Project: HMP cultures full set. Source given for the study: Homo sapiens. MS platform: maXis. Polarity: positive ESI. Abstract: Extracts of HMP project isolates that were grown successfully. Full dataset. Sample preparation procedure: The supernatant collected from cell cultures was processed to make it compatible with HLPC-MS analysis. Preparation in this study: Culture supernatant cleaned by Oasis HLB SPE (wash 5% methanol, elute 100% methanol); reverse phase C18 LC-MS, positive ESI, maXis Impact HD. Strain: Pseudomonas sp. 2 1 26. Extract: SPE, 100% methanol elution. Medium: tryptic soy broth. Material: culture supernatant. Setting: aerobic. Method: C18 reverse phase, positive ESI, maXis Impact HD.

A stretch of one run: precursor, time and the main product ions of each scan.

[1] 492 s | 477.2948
- Mz = 80.9377 | height = 158
- Mz = 171.0104 | height = 144
- Mz = 177.0083 | height = 124
- Mz = 216.9118 | height = 106
- Mz = 346.9723 | height = 96
- Mz = 365.1672 | height = 999
- Mz = 366.1693 | height = 196
- Mz = 370.0426 | height = 89
- Mz = 416.9943 | height = 103
- Mz = 421.2314 | height = 161

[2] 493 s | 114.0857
- Mz = 74.9213 | height = 111
- Mz = 79.0419 | height = 69
- Mz = 89.9950 | height = 128
- Mz = 99.0032 | height = 177
- Mz = 99.9914 | height = 97
- Mz = 109.0017 | height = 87
- Mz = 110.0056 | height = 114
- Mz = 114.0851 | height = 999

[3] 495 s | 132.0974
- Mz = 86.0888 | height = 999
- Mz = 87.9962 | height = 349
- Mz = 97.0018 | height = 747
- Mz = 100.0046 | height = 233
- Mz = 106.0096 | height = 611
- Mz = 109.0134 | height = 310
- Mz = 109.9740 | height = 223
- Mz = 110.0115 | height = 291
- Mz = 112.0126 | height = 223
- Mz = 115.9594 | height = 407

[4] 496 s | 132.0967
- Mz = 86.0905 | height = 999
- Mz = 87.9960 | height = 75
- Mz = 97.0000 | height = 228
- Mz = 97.9980 | height = 112
- Mz = 107.9191 | height = 78
- Mz = 108.0068 | height = 75
- Mz = 109.0141 | height = 180
- Mz = 120.0243 | height = 156
- Mz = 121.0292 | height = 105

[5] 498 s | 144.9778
- Mz = 118.0627 | height = 67
- Mz = 121.9622 | height = 999
- Mz = 123.9596 | height = 131
- Mz = 131.9578 | height = 181
- Mz = 132.9498 | height = 97
- Mz = 133.9603 | height = 198

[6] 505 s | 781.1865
- Mz = 223.0587 | height = 67
- Mz = 224.0584 | height = 54
- Mz = 225.0432 | height = 70
- Mz = 267.9975 | height = 67
- Mz = 285.0107 | height = 54
- Mz = 299.0620 | height = 124
- Mz = 301.0572 | height = 61
- Mz = 356.0675 | height = 59
- Mz = 373.1006 | height = 132
- Mz = 781.1823 | height = 999

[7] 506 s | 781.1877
- Mz = 285.0168 | height = 85
- Mz = 299.0618 | height = 153
- Mz = 301.0603 | height = 161
- Mz = 355.0752 | height = 108
- Mz = 356.0508 | height = 78
- Mz = 373.0909 | height = 123
- Mz = 429.0950 | height = 83
- Mz = 431.1001 | height = 112
- Mz = 447.1095 | height = 100
- Mz = 781.1828 | height = 999

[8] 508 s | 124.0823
- Mz = 106.0625 | height = 103
- Mz = 107.0538 | height = 22
- Mz = 124.0827 | height = 999

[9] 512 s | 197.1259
- Mz = 97.0463 | height = 100
- Mz = 98.0571 | height = 78
- Mz = 149.9589 | height = 110
- Mz = 154.0675 | height = 116
- Mz = 169.1322 | height = 91
- Mz = 172.9417 | height = 78
- Mz = 197.1247 | height = 999

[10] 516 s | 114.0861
- Mz = 74.9319 | height = 55
- Mz = 79.0529 | height = 52
- Mz = 98.9989 | height = 181
- Mz = 108.0049 | height = 71
- Mz = 114.0868 | height = 999

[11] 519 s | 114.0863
- Mz = 74.9306 | height = 175
- Mz = 99.0002 | height = 100
- Mz = 114.0870 | height = 999

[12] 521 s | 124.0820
- Mz = 83.0535 | height = 66
- Mz = 84.0749 | height = 56
- Mz = 100.9407 | height = 79
- Mz = 108.0444 | height = 79
- Mz = 124.0819 | height = 999

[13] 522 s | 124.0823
- Mz = 79.0449 | height = 29
- Mz = 82.9388 | height = 50
- Mz = 83.0559 | height = 46
- Mz = 100.9438 | height = 45
- Mz = 104.0444 | height = 18
- Mz = 106.0631 | height = 38
- Mz = 107.0633 | height = 32
- Mz = 115.9622 | height = 40
- Mz = 124.0826 | height = 999

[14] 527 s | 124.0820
- Mz = 80.0491 | height = 25
- Mz = 83.0536 | height = 100
- Mz = 115.9614 | height = 22
- Mz = 116.9665 | height = 22
- Mz = 124.0819 | height = 999

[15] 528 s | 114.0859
- Mz = 90.9939 | height = 33
- Mz = 99.9932 | height = 50
- Mz = 108.0055 | height = 118
- Mz = 114.0858 | height = 999

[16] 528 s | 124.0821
- Mz = 83.0551 | height = 72
- Mz = 107.0521 | height = 49
- Mz = 124.0823 | height = 999

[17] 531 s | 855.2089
- Mz = 299.0601 | height = 120
- Mz = 300.0651 | height = 105
- Mz = 355.0744 | height = 197
- Mz = 356.0727 | height = 99
- Mz = 357.0729 | height = 120
- Mz = 371.1029 | height = 245
- Mz = 372.1041 | height = 149
- Mz = 373.0956 | height = 131
- Mz = 445.1279 | height = 119
- Mz = 855.2095 | height = 999

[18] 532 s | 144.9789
- Mz = 98.0537 | height = 86
- Mz = 121.9605 | height = 999
- Mz = 131.9555 | height = 211
- Mz = 144.9784 | height = 180

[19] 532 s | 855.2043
- Mz = 225.0463 | height = 183
- Mz = 284.8167 | height = 195
- Mz = 299.0650 | height = 251
- Mz = 355.0705 | height = 165
- Mz = 357.0614 | height = 161
- Mz = 371.1051 | height = 411
- Mz = 372.0960 | height = 296
- Mz = 373.1035 | height = 326
- Mz = 446.1232 | height = 146
- Mz = 855.2067 | height = 999

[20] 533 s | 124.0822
- Mz = 84.0377 | height = 40
- Mz = 124.0822 | height = 999

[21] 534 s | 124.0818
- Mz = 83.0484 | height = 60
- Mz = 124.0819 | height = 999

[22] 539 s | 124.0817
- Mz = 80.0493 | height = 44
- Mz = 82.9314 | height = 39
- Mz = 106.0662 | height = 58
- Mz = 124.0813 | height = 999

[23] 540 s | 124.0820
- Mz = 84.0384 | height = 44
- Mz = 105.0336 | height = 40
- Mz = 106.0679 | height = 200
- Mz = 124.0813 | height = 999

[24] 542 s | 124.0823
- Mz = 83.0500 | height = 25
- Mz = 84.0349 | height = 43
- Mz = 95.0647 | height = 36
- Mz = 107.0668 | height = 33
- Mz = 124.0829 | height = 999

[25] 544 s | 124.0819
- Mz = 83.0535 | height = 103
- Mz = 107.0605 | height = 16
- Mz = 124.0819 | height = 999

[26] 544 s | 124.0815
- Mz = 83.0529 | height = 113
- Mz = 106.0697 | height = 86
- Mz = 124.0811 | height = 999

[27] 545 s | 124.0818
- Mz = 83.0524 | height = 34
- Mz = 106.0679 | height = 125
- Mz = 107.0527 | height = 45
- Mz = 124.0811 | height = 999

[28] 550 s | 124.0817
- Mz = 83.0152 | height = 40
- Mz = 83.0519 | height = 41
- Mz = 105.0484 | height = 22
- Mz = 106.0692 | height = 29
- Mz = 124.0811 | height = 999

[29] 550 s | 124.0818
- Mz = 83.0508 | height = 23
- Mz = 105.0606 | height = 31
- Mz = 106.0682 | height = 21
- Mz = 124.0813 | height = 999

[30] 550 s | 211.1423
- Mz = 86.0867 | height = 142
- Mz = 98.0524 | height = 127
- Mz = 114.0773 | height = 78
- Mz = 123.0701 | height = 78
- Mz = 155.0781 | height = 59
- Mz = 166.1024 | height = 71
- Mz = 168.0695 | height = 73
- Mz = 183.1437 | height = 64
- Mz = 211.1413 | height = 999

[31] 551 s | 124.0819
- Mz = 80.0344 | height = 35
- Mz = 83.0525 | height = 110
- Mz = 105.0641 | height = 43
- Mz = 124.0816 | height = 999

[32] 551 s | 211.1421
- Mz = 81.0253 | height = 51
- Mz = 82.9389 | height = 40
- Mz = 83.0781 | height = 58
- Mz = 86.0889 | height = 275
- Mz = 87.1030 | height = 49
- Mz = 121.0948 | height = 49
- Mz = 166.1177 | height = 105
- Mz = 168.1318 | height = 49
- Mz = 183.1513 | height = 87
- Mz = 211.1421 | height = 999

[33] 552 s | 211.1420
- Mz = 86.0899 | height = 80
- Mz = 95.0757 | height = 35
- Mz = 114.0846 | height = 56
- Mz = 115.0896 | height = 39
- Mz = 138.1214 | height = 37
- Mz = 151.1400 | height = 64
- Mz = 168.1326 | height = 87
- Mz = 168.9568 | height = 50
- Mz = 183.1388 | height = 34
- Mz = 211.1418 | height = 999

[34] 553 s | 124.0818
- Mz = 80.0417 | height = 50
- Mz = 96.0404 | height = 45
- Mz = 106.0653 | height = 41
- Mz = 124.0810 | height = 999

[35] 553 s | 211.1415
- Mz = 86.0877 | height = 70
- Mz = 98.0504 | height = 45
- Mz = 114.0840 | height = 125
- Mz = 136.1186 | height = 30
- Mz = 138.1198 | height = 74
- Mz = 153.0577 | height = 38
- Mz = 155.1477 | height = 95
- Mz = 167.1588 | height = 55
- Mz = 183.1425 | height = 129
- Mz = 211.1409 | height = 999

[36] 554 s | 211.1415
- Mz = 86.0892 | height = 51
- Mz = 98.0524 | height = 102
- Mz = 100.0677 | height = 58
- Mz = 111.0737 | height = 64
- Mz = 151.1380 | height = 51
- Mz = 152.0979 | height = 49
- Mz = 154.0732 | height = 55
- Mz = 183.1376 | height = 133
- Mz = 194.1460 | height = 75
- Mz = 211.1432 | height = 999

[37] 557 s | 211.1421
- Mz = 86.0914 | height = 153
- Mz = 97.0330 | height = 60
- Mz = 100.0700 | height = 74
- Mz = 123.1111 | height = 76
- Mz = 127.0690 | height = 76
- Mz = 135.1120 | height = 72
- Mz = 154.0686 | height = 146
- Mz = 166.0816 | height = 69
- Mz = 183.1423 | height = 120
- Mz = 211.1425 | height = 999

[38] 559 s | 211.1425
- Mz = 76.0300 | height = 52
- Mz = 84.0846 | height = 102
- Mz = 95.0786 | height = 108
- Mz = 98.0526 | height = 70
- Mz = 123.0854 | height = 87
- Mz = 135.1136 | height = 128
- Mz = 168.1329 | height = 73
- Mz = 183.1471 | height = 58
- Mz = 189.0787 | height = 64
- Mz = 211.1408 | height = 999

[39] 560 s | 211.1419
- Mz = 81.0290 | height = 105
- Mz = 86.0976 | height = 143
- Mz = 115.0913 | height = 160
- Mz = 135.1118 | height = 163
- Mz = 138.1193 | height = 88
- Mz = 154.0666 | height = 78
- Mz = 155.0756 | height = 82
- Mz = 156.1367 | height = 95
- Mz = 164.0748 | height = 95
- Mz = 211.1432 | height = 999

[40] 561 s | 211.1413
- Mz = 82.9389 | height = 102
- Mz = 86.0882 | height = 102
- Mz = 98.0546 | height = 211
- Mz = 114.0912 | height = 150
- Mz = 123.0753 | height = 68
- Mz = 135.1110 | height = 61
- Mz = 136.1173 | height = 75
- Mz = 155.1545 | height = 109
- Mz = 166.1188 | height = 78
- Mz = 211.1447 | height = 999

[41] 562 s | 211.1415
- Mz = 86.0907 | height = 320
- Mz = 97.0919 | height = 74
- Mz = 114.0863 | height = 204
- Mz = 114.9726 | height = 98
- Mz = 135.1129 | height = 113
- Mz = 140.0925 | height = 74
- Mz = 141.9776 | height = 88
- Mz = 150.0588 | height = 91
- Mz = 183.1466 | height = 109
- Mz = 211.1408 | height = 999

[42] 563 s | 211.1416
- Mz = 86.0916 | height = 53
- Mz = 97.0981 | height = 83
- Mz = 98.0564 | height = 124
- Mz = 111.1130 | height = 53
- Mz = 154.0705 | height = 83
- Mz = 155.1466 | height = 99
- Mz = 166.1169 | height = 71
- Mz = 177.0938 | height = 78
- Mz = 183.1558 | height = 114
- Mz = 211.1438 | height = 999

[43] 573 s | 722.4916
- Mz = 327.0758 | height = 131
- Mz = 383.1405 | height = 111
- Mz = 439.2047 | height = 200
- Mz = 495.2668 | height = 384
- Mz = 551.3254 | height = 136
- Mz = 607.3954 | height = 212
- Mz = 663.4525 | height = 579
- Mz = 664.4613 | height = 162
- Mz = 685.4371 | height = 999
- Mz = 686.4429 | height = 282

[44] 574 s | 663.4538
- Mz = 327.0766 | height = 251
- Mz = 383.1389 | height = 622
- Mz = 439.2031 | height = 827
- Mz = 440.2025 | height = 376
- Mz = 495.2704 | height = 321
- Mz = 496.2705 | height = 279
- Mz = 551.3297 | height = 664
- Mz = 607.3968 | height = 999
- Mz = 608.3914 | height = 622
- Mz = 663.4456 | height = 943

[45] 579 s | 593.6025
- Mz = 309.3206 | height = 187
- Mz = 310.3107 | height = 999
- Mz = 311.3147 | height = 300
- Mz = 327.3383 | height = 389
- Mz = 328.3393 | height = 184
- Mz = 593.5964 | height = 754

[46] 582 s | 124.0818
- Mz = 83.0556 | height = 46
- Mz = 105.0682 | height = 22
- Mz = 106.0709 | height = 72
- Mz = 115.9583 | height = 19
- Mz = 124.0826 | height = 999

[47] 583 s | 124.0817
- Mz = 102.9525 | height = 11
- Mz = 105.0375 | height = 14
- Mz = 106.0703 | height = 58
- Mz = 124.0824 | height = 999

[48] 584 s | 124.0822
- Mz = 83.0534 | height = 106
- Mz = 106.0666 | height = 40
- Mz = 124.0814 | height = 999

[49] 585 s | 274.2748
- Mz = 88.0664 | height = 91
- Mz = 115.0459 | height = 38
- Mz = 163.0135 | height = 56
- Mz = 204.9829 | height = 88
- Mz = 217.0700 | height = 56
- Mz = 230.1233 | height = 50
- Mz = 243.1016 | height = 66
- Mz = 256.0820 | height = 60
- Mz = 256.2587 | height = 179
- Mz = 274.2757 | height = 999

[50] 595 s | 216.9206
- Mz = 80.9406 | height = 999
- Mz = 90.9677 | height = 175
- Mz = 135.0393 | height = 89
- Mz = 147.9930 | height = 51
- Mz = 192.9480 | height = 91
- Mz = 200.9818 | height = 64

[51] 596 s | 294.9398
- Mz = 90.9690 | height = 999
- Mz = 105.0658 | height = 61
- Mz = 158.9665 | height = 170
- Mz = 186.2183 | height = 58
- Mz = 200.1369 | height = 82
- Mz = 203.0859 | height = 67
- Mz = 205.1045 | height = 55
- Mz = 226.9488 | height = 94
- Mz = 252.2740 | height = 164
- Mz = 254.2491 | height = 55

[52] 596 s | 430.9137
- Mz = 82.9450 | height = 66
- Mz = 90.9692 | height = 229
- Mz = 109.0956 | height = 76
- Mz = 193.9788 | height = 74
- Mz = 226.9496 | height = 999
- Mz = 295.9747 | height = 54
- Mz = 320.8703 | height = 130
- Mz = 365.1996 | height = 64
- Mz = 428.7195 | height = 84
- Mz = 429.2389 | height = 66

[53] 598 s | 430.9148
- Mz = 90.9688 | height = 809
- Mz = 98.9135 | height = 71
- Mz = 135.0443 | height = 87
- Mz = 158.9622 | height = 432
- Mz = 163.0019 | height = 68
- Mz = 226.9519 | height = 999
- Mz = 252.8730 | height = 80
- Mz = 261.0641 | height = 68
- Mz = 362.9561 | height = 73
- Mz = 429.2427 | height = 115

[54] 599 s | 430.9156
- Mz = 90.9694 | height = 575
- Mz = 106.9603 | height = 73
- Mz = 158.9616 | height = 399
- Mz = 199.9871 | height = 59
- Mz = 226.9488 | height = 999
- Mz = 227.9509 | height = 44
- Mz = 400.0830 | height = 50
- Mz = 428.2637 | height = 48
- Mz = 428.4085 | height = 52
- Mz = 428.7423 | height = 97

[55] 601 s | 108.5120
- Mz = 86.9967 | height = 471
- Mz = 87.9966 | height = 554
- Mz = 88.9874 | height = 111
- Mz = 96.0043 | height = 888
- Mz = 97.0047 | height = 999
- Mz = 97.0856 | height = 80
- Mz = 100.0056 | height = 108
- Mz = 105.0143 | height = 108
- Mz = 106.0097 | height = 541
- Mz = 107.0079 | height = 105

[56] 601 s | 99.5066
- Mz = 86.9977 | height = 99
- Mz = 87.9977 | height = 302
- Mz = 88.9957 | height = 52
- Mz = 96.0035 | height = 149
- Mz = 97.0038 | height = 999
- Mz = 98.0011 | height = 110

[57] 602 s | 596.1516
- Mz = 85.0212 | height = 999
- Mz = 97.0233 | height = 373
- Mz = 145.0448 | height = 680
- Mz = 236.9903 | height = 246
- Mz = 238.9840 | height = 230
- Mz = 278.9996 | height = 432
- Mz = 321.0112 | height = 230
- Mz = 353.0723 | height = 236
- Mz = 434.1005 | height = 222
- Mz = 543.0905 | height = 424

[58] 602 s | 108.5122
- Mz = 77.9920 | height = 108
- Mz = 85.9994 | height = 262
- Mz = 86.9976 | height = 971
- Mz = 87.9994 | height = 111
- Mz = 95.0054 | height = 128
- Mz = 96.0030 | height = 999
- Mz = 97.0049 | height = 384
- Mz = 98.0064 | height = 82
- Mz = 105.0094 | height = 51
- Mz = 106.0096 | height = 249

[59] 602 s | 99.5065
- Mz = 86.9963 | height = 236
- Mz = 87.9977 | height = 430
- Mz = 88.9957 | height = 47
- Mz = 96.0036 | height = 225
- Mz = 97.0033 | height = 999
- Mz = 98.0022 | height = 219

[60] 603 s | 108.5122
- Mz = 77.9923 | height = 48
- Mz = 85.9992 | height = 172
- Mz = 86.9975 | height = 999
- Mz = 87.9987 | height = 64
- Mz = 95.0058 | height = 112
- Mz = 96.0034 | height = 826
- Mz = 97.0032 | height = 120
- Mz = 98.0073 | height = 99
- Mz = 105.0087 | height = 126
